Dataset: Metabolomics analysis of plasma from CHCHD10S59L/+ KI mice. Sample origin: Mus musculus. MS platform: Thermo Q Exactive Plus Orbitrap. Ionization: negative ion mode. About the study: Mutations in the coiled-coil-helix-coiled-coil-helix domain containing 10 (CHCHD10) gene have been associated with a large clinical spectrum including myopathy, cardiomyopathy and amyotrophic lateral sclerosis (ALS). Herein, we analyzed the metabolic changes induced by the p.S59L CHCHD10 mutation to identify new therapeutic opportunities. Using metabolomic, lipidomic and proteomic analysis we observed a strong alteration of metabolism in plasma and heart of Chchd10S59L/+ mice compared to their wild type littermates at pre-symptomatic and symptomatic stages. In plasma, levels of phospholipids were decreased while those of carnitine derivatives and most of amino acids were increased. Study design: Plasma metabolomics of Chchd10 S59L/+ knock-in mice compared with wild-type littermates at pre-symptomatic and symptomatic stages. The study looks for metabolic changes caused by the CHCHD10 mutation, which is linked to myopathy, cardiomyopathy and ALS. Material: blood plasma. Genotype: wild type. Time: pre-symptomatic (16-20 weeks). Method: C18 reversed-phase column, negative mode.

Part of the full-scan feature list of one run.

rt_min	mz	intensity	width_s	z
1.16	360.999	3.8e5	4	-
1.16	179.055	3.8e5	11	-
1.16	259.950	3.1e5	5	-
1.16	86.023	2.8e5	4	-
1.16	161.008	2.7e5	5	-
1.17	161.045	8.1e5	14	-
1.17	116.034	5.2e5	5	-
1.17	148.043	2.5e5	2	-
1.17	239.077	1.0e6	6	-
1.17	373.009	2.2e5	7	-
1.18	68.994	4.1e5	4	-
1.18	415.964	2.7e5	3	-
1.19	138.970	8.1e5	6	-
1.19	445.097	8.0e5	6	-
1.19	290.953	1.3e6	5	-
1.19	343.825	2.8e5	2	-
1.19	58.004	2.5e5	7	-
1.19	343.004	1.1e6	25	-
1.19	274.077	4.1e5	9	-
1.19	290.691	3.4e5	3	-
1.19	111.019	3.3e5	7	-
1.19	186.113	3.0e5	6	-
1.20	386.034	1.4e6	11	-
1.20	300.006	8.4e5	14	-
1.20	248.097	4.1e5	13	-
1.20	478.081	3.4e5	4	-
1.20	96.959	1.3e6	6	-
1.20	103.002	9.9e5	5	-
1.20	640.097	8.0e5	7	-
1.20	153.997	3.7e5	7	-
1.20	291.731	3.6e5	6	-
1.21	207.051	4.9e5	2	-
1.21	285.074	4.1e5	3	-
1.21	177.040	3.4e5	5	-
1.21	166.974	3.4e5	7	-
1.21	243.062	3.3e5	4	-
1.21	290.947	1.0e6	2	-
1.22	641.091	7.9e5	9	-
1.22	88.039	7.4e5	3	-
1.22	145.097	3.9e5	4	-
1.22	186.045	5.4e5	5	-
1.22	291.475	3.5e5	2	-
1.23	632.092	4.4e5	16	-
1.23	243.968	1.4e6	4	-
1.23	99.924	1.4e6	10	-
1.24	188.949	1.0e6	3	-
1.24	579.084	3.9e5	13	-
1.24	173.056	3.5e5	5	-
1.24	329.040	3.4e5	3	-
1.24	233.030	2.8e5	4	-
1.24	60.595	2.2e5	3	-
1.25	91.027	1.2e6	5	-
1.25	273.066	6.1e5	2	-
1.25	110.975	5.7e5	8	-
1.25	133.923	2.0e5	3	-
1.26	159.113	1.1e6	14	-
1.26	393.013	1.0e6	17	-
1.26	403.067	9.6e5	9	-
1.26	104.927	7.7e5	7	-
1.26	117.918	4.8e5	9	-
1.26	622.133	4.2e5	3	-
1.26	59.011	3.3e5	14	-
1.26	163.024	3.0e5	2	-
1.26	534.135	2.6e5	3	-
1.26	88.987	6.2e5	18	-
1.26	59.012	3.1e5	12	-
1.27	459.067	7.7e5	6	-
1.27	290.692	4.0e5	8	-
1.27	87.030	2.0e5	2	-
1.27	88.038	8.6e5	2	-
1.28	86.023	4.5e5	4	-
1.28	229.083	3.0e5	2	-
1.28	157.097	9.1e5	7	-
1.28	187.072	5.9e5	14	-
1.28	291.477	4.4e5	4	-
1.28	190.035	3.9e5	9	-
1.28	373.009	3.3e5	2	-
1.28	58.004	2.9e5	9	-
1.28	72.896	2.2e5	9	-
1.29	203.103	1.2e6	3	-
1.29	133.013	4.5e5	4	-
1.29	285.074	4.1e5	2	-
1.29	290.943	4.8e5	7	-
1.29	86.023	3.8e5	3	-
1.29	608.092	3.7e5	6	-
1.30	274.077	6.5e5	2	-
1.30	171.076	2.5e5	2	-
1.30	635.094	4.6e5	14	-
1.31	147.029	7.1e5	6	-
1.31	58.003	2.9e5	14	-
1.31	174.040	8.2e5	5	-
1.31	579.083	3.8e5	10	-
1.31	114.054	2.8e5	7	-
1.31	143.081	4.3e5	9	-
1.32	186.113	3.7e5	8	-
1.33	167.020	1.1e6	5	-
1.33	226.976	2.3e5	6	-
1.34	389.060	8.5e5	1	-
1.34	96.957	2.3e5	3	-
1.35	586.182	3.9e5	2	-
1.35	415.963	3.5e5	3	-
1.35	642.094	2.0e5	5	-
1.35	418.963	3.9e5	11	-
1.35	137.891	3.7e5	4	-
1.35	291.477	2.9e5	3	-
1.35	116.920	1.1e6	16	-
1.35	341.002	3.0e5	4	-
1.35	133.922	2.4e5	2	-
1.36	646.090	5.3e5	16	-
1.36	219.014	2.5e5	4	-
1.36	124.006	2.0e5	3	-
1.37	698.001	1.9e5	2	-
1.37	291.213	1.1e6	5	-
1.37	659.071	2.2e5	4	-
1.38	132.029	2.7e5	5	-
1.38	227.984	2.1e5	2	-
1.39	607.133	2.9e5	6	-
1.39	416.963	2.7e5	5	-
1.39	628.093	2.3e5	9	-
1.39	99.007	2.1e5	4	-
1.39	391.046	4.1e5	5	-
1.40	71.012	5.0e5	9	-
1.40	217.016	2.7e5	3	-
1.40	75.007	1.3e6	12	-
1.40	661.097	9.1e5	12	-
1.40	129.018	7.2e5	7	-
1.40	644.089	7.0e5	16	-
1.40	483.111	5.0e5	4	-
1.40	72.992	3.1e5	3	-
1.40	627.092	8.2e5	11	-
1.40	290.956	5.4e5	4	-
1.41	674.042	3.3e5	4	-
1.41	390.055	1.1e6	14	-
1.42	216.070	3.8e5	19	-
1.42	88.039	3.2e5	3	-
1.42	173.008	1.2e6	7	-
1.42	662.100	3.6e5	6	-
1.44	112.011	5.6e5	7	-
1.44	640.152	2.8e5	5	-
1.44	406.993	2.2e5	4	-
1.44	691.059	6.7e5	5	-
1.44	85.028	4.0e5	5	-
1.44	373.009	3.7e5	13	-
1.44	203.067	3.0e5	13	-
1.44	58.302	2.0e5	7	-
1.44	341.002	2.2e5	4	-
1.45	505.093	2.7e5	3	-
1.45	290.946	7.0e5	9	-
1.45	329.040	6.6e5	12	-
1.45	659.072	2.0e5	2	-
1.46	78.958	2.9e5	40	-
1.46	447.959	3.9e5	5	-
1.46	692.006	2.6e5	8	-
1.46	85.028	2.4e5	2	-
1.46	692.062	1.9e5	5	-
1.47	647.086	8.8e5	12	-
1.47	329.030	2.8e5	12	-
1.47	538.084	2.8e5	4	-
1.48	184.954	7.9e5	7	-
1.48	443.921	5.6e5	16	-
1.48	289.937	3.2e5	6	-
1.48	630.993	2.7e5	11	-
1.48	231.062	2.0e5	9	-
1.48	225.061	1.9e5	3	-
1.48	157.900	6.8e5	7	-
1.48	351.057	5.0e5	11	-
1.48	145.036	1.9e5	4	-
1.48	333.004	2.4e5	13	-
1.48	118.932	1.9e5	4	-
1.49	145.923	1.9e5	8	-
1.49	649.084	6.5e5	11	-
1.49	648.088	3.5e5	12	-
1.50	458.109	7.4e5	6	-
1.50	698.000	5.2e5	7	1
1.50	379.972	2.4e5	5	-
1.50	315.885	2.0e5	4	-
1.50	357.996	4.5e5	6	-
1.51	351.998	7.6e5	21	-
1.51	234.081	4.5e5	15	-
1.51	78.971	1.9e5	16	-
1.52	393.013	1.8e5	4	-
1.52	157.061	3.1e5	27	-
1.52	191.842	3.0e5	5	-
1.53	174.828	3.7e5	8	-
1.53	193.839	3.6e5	5	-
1.53	701.996	2.2e5	8	1
1.53	75.007	1.3e6	15	-
1.53	354.001	1.2e6	6	-
1.53	116.034	4.0e5	4	-
1.53	286.993	2.4e5	30	-
1.53	355.996	1.4e6	6	-
1.53	172.829	1.1e6	8	-
1.53	99.924	6.5e5	1	-
1.53	175.072	6.4e5	25	-
1.53	101.023	5.8e5	21	-
1.53	310.097	2.0e5	4	-
1.54	118.926	4.5e5	12	-
1.54	411.983	2.2e5	11	-
1.56	381.006	2.2e5	20	1
1.57	145.013	6.8e5	10	1
1.57	116.034	2.6e5	6	-
1.58	99.924	5.8e5	9	-
1.58	288.120	2.1e5	5	-
1.58	216.853	2.1e5	6	-
1.58	321.966	1.9e5	17	-
1.59	354.013	2.2e5	20	-
1.59	331.046	2.0e5	24	-
1.59	714.009	1.9e5	7	-
1.59	199.072	1.9e5	7	-
1.60	115.003	5.5e5	5	-
1.60	61.987	2.8e5	32	-
1.60	255.060	1.9e5	13	-
1.60	229.046	5.6e5	7	-
1.61	323.029	6.5e5	11	1
1.61	460.923	6.0e5	10	-
1.62	292.871	6.5e5	3	1
1.62	114.933	7.8e5	29	-
1.62	352.014	1.9e5	20	-
1.62	118.926	3.9e5	3	-
1.62	219.077	2.9e5	4	1
1.63	368.009	8.0e5	28	-
1.63	272.958	4.7e5	6	1
1.63	196.022	2.2e5	5	-
1.65	227.960	1.1e6	5	-
1.65	216.944	4.4e5	4	-
1.65	331.072	1.9e5	5	-
1.66	367.011	8.4e5	27	-
1.66	412.061	2.8e5	3	1
1.66	99.007	2.8e5	7	-
1.66	348.018	2.6e5	4	-
1.66	73.028	6.4e5	4	-
1.66	358.047	3.6e5	4	-
1.66	383.957	2.6e5	48	-
1.66	360.099	1.8e5	4	-
1.66	275.010	5.3e5	5	-
1.67	155.865	2.5e5	8	-
1.67	243.881	2.2e5	5	-
1.68	130.086	8.8e5	5	-
1.68	153.868	3.9e5	6	-
1.68	261.942	3.3e5	5	-
1.68	321.016	1.9e5	4	-
1.68	326.972	3.0e5	5	-
1.68	123.901	2.0e5	21	-
1.69	279.858	4.3e5	6	-
1.69	277.861	4.8e5	5	-
1.70	185.056	2.6e5	8	-
1.71	160.061	1.9e5	6	-
1.71	118.926	4.2e5	6	-
1.71	356.007	3.2e5	16	1
1.71	331.995	2.9e5	33	-
1.71	233.947	1.8e5	16	-
1.72	99.924	4.9e5	5	-
1.73	201.802	6.9e5	18	-
1.73	257.819	6.8e5	73	-
1.73	160.841	4.5e5	21	-
1.73	119.034	3.7e5	64	-
1.73	193.815	3.4e5	16	-
1.75	235.072	2.9e5	4	1
1.75	259.816	2.7e5	58	-
1.75	163.846	2.5e5	12	-
1.75	215.886	2.4e5	12	-
1.76	159.859	2.7e5	13	-
1.76	162.838	4.1e5	17	-
1.76	124.890	1.9e5	13	-
1.77	178.017	6.2e5	10	-
1.78	118.926	4.0e5	4	-
1.78	188.056	2.9e5	5	-
1.78	307.178	2.0e5	3	-
1.79	205.839	1.4e6	12	-
1.79	207.836	1.3e6	13	-
1.79	217.865	2.4e5	12	-
1.79	356.112	2.1e5	5	-
1.79	277.770	1.9e5	52	1
1.79	157.862	4.7e5	14	-
1.79	261.851	3.0e5	215	-
1.79	90.932	1.9e5	27	-
1.79	98.963	2.9e5	10	-
1.79	161.849	2.7e5	12	-
1.80	290.089	2.6e5	9	-
1.81	122.893	5.6e5	14	-
1.81	255.822	7.3e5	72	-
1.81	209.833	4.0e5	13	-
1.81	162.893	2.2e5	255	-
1.82	362.051	1.2e6	9	-
1.82	99.924	4.5e5	2	-
1.82	215.868	3.8e5	12	-
1.82	295.005	1.9e5	25	-
1.84	118.926	3.3e5	1	-
1.86	99.924	4.3e5	3	-
1.86	279.039	5.9e5	4	1
1.87	387.985	2.6e5	4	1
1.88	289.068	6.3e5	5	1
1.88	341.030	3.4e5	4	-
1.90	224.023	5.9e5	10	-
1.90	118.926	3.6e5	4	-
1.90	99.924	4.6e5	2	-
1.91	68.994	5.5e5	13	-
1.92	225.909	2.0e5	5	-
1.92	59.012	2.6e5	4	-
1.92	237.934	6.9e5	5	-
1.92	171.027	3.9e5	4	-
1.93	259.999	7.0e5	3	-
1.93	231.899	2.9e5	5	-
1.93	265.879	1.9e5	5	-
1.94	222.989	2.8e5	5	-
1.94	239.931	2.1e5	5	-
1.94	202.965	1.8e5	5	-
1.94	232.998	2.6e5	5	-
1.95	114.933	6.6e5	30	-
1.95	558.065	3.1e5	17	-
1.95	99.924	4.3e5	1	-
1.96	426.023	2.1e5	28	-
1.96	87.007	4.7e5	410	-
1.99	99.924	4.3e5	2	-
2.00	118.926	3.5e5	2	-
2.01	633.128	2.5e5	6	-
2.02	144.922	5.4e5	33	-
2.04	99.924	4.6e5	4	-
2.04	664.057	5.0e5	6	1
2.04	711.111	1.8e5	6	-
2.05	130.050	4.5e5	5	-
2.05	97.958	4.5e5	18	-
2.06	709.113	9.3e5	6	1
2.06	194.927	2.0e5	8	-
2.07	320.093	6.1e5	5	1
2.08	247.963	7.2e5	5	1
2.08	253.919	5.8e5	4	-
2.08	227.905	5.4e5	5	1
2.08	73.028	3.6e5	5	-
2.09	99.924	4.8e5	9	-
2.09	118.926	3.1e5	7	-
2.11	96.985	1.8e5	3	-
2.14	231.854	1.9e5	48	-
2.16	347.040	1.1e6	11	1
2.16	219.077	5.1e5	4	1
2.18	118.926	3.2e5	5	-
2.19	96.984	1.8e5	4	-
2.21	169.882	2.0e5	26	-
2.22	253.861	2.0e5	3	-
2.23	68.994	1.1e6	19	-
2.23	96.934	2.0e5	4	-
2.23	251.864	2.1e5	4	-
2.24	118.926	3.0e5	2	-
2.26	213.887	6.9e5	54	-
2.26	99.924	4.4e5	4	-
2.27	118.926	3.2e5	3	-
2.27	96.984	1.9e5	3	-
2.28	237.888	2.5e5	50	-
2.31	239.887	2.4e5	44	-
2.32	247.963	1.9e5	7	-
2.33	61.987	2.9e5	17	-
2.33	227.905	2.7e5	5	-
2.33	226.918	2.7e5	52	-
2.33	196.885	4.8e5	47	-
2.33	253.919	3.3e5	6	-
2.33	180.912	3.0e5	50	-
2.33	157.862	2.8e5	27	-
2.34	98.963	7.4e5	48	-
2.34	97.958	6.7e5	27	-
2.35	96.984	2.1e5	2	-
2.35	216.909	3.4e5	33	-
2.36	194.927	2.6e5	27	-
2.38	99.924	4.1e5	2	-
2.39	247.839	8.3e5	34	-
2.39	358.811	2.7e5	53	-
2.39	96.985	1.9e5	2	-
2.40	61.987	2.9e5	7	-
2.40	99.924	4.3e5	3	-
2.40	291.865	2.6e5	50	-
2.41	96.949	5.4e5	6	-
2.41	118.926	3.1e5	1	-
2.41	96.934	2.1e5	5	-
2.41	114.933	5.5e5	23	-
2.41	239.903	3.8e5	414	-
2.44	183.876	3.8e5	48	-
2.44	118.926	3.2e5	1	-
2.45	96.984	1.9e5	4	-
2.45	99.924	4.5e5	2	-
2.45	118.926	2.7e5	2	-
2.47	205.071	4.8e5	5	-
2.48	118.926	3.0e5	1	-
2.49	204.892	3.0e5	47	-
2.49	145.050	4.0e5	7	1
2.49	164.947	3.5e5	46	-
2.49	118.926	3.1e5	2	-
2.50	99.924	4.5e5	3	-
2.52	202.108	2.8e5	11	1
2.52	124.006	2.6e5	77	-
2.52	96.934	1.8e5	6	-
2.52	390.108	3.1e5	12	-
2.54	292.141	8.5e5	13	1
2.54	130.086	6.2e5	13	-
2.55	118.926	3.1e5	6	-
2.57	61.987	2.9e5	6	-
2.57	96.949	2.6e5	4	-
2.58	273.073	2.6e5	4	-
2.58	227.067	3.5e5	5	1
2.59	99.924	3.9e5	2	-
2.60	103.039	6.3e5	7	-
2.63	99.924	4.3e5	3	-
